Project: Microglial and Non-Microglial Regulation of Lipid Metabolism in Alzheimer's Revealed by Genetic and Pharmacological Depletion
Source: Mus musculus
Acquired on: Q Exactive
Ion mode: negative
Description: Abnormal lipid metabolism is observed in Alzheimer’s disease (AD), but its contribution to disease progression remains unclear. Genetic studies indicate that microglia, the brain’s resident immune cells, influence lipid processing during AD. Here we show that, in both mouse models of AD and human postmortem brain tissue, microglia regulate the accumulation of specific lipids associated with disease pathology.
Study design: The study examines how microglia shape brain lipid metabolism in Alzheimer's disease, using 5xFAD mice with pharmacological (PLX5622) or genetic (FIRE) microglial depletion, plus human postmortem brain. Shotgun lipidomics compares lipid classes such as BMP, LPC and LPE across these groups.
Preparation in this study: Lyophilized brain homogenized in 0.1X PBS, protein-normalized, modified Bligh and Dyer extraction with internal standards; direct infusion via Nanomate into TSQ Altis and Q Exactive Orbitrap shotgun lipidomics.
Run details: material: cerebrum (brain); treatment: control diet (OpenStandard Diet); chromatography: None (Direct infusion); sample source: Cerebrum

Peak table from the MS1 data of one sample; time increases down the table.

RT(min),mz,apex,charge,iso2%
2.49,700.498,4.9e4,-,-
2.49,751.001,4.5e4,-,-
2.49,992.417,4.4e4,-,-
2.49,674.395,3.7e4,-,-
2.49,815.562,3.6e4,-,-
2.49,804.952,3.5e4,-,-
2.49,704.302,3.4e4,-,-
2.49,581.457,3.3e4,-,-
2.49,645.910,3.0e4,-,-
2.49,733.413,2.8e4,-,-
2.49,585.314,2.8e4,-,-
2.49,722.949,2.7e4,-,-
2.49,892.425,2.6e4,-,-
2.49,744.951,2.4e4,-,-
2.49,773.993,2.4e4,-,-
2.49,560.296,2.2e4,-,-
2.49,761.514,1.0e5,-,-
2.49,820.511,1.0e5,-,-
2.49,693.443,9.1e4,-,-
2.49,863.562,8.0e4,-,-
2.49,878.600,7.9e4,-,-
2.49,600.944,7.7e4,-,-
2.49,840.563,7.2e4,-,-
2.49,749.493,6.2e4,-,-
2.49,813.547,5.3e4,-,-
2.49,830.531,4.7e4,1,-
2.49,959.922,4.2e4,-,-
2.49,760.484,3.9e4,-,-
2.49,782.495,3.6e4,-,-
2.49,659.449,3.5e4,-,-
2.49,571.381,3.5e4,-,-
2.49,850.548,3.3e4,-,-
2.49,772.483,3.2e4,-,-
2.49,606.944,3.2e4,-,-
2.49,893.428,3.1e4,-,-
2.49,612.097,2.9e4,-,-
2.49,649.360,2.9e4,-,-
2.49,852.573,2.8e4,-,-
2.49,794.947,2.7e4,-,-
2.49,553.278,2.7e4,-,-
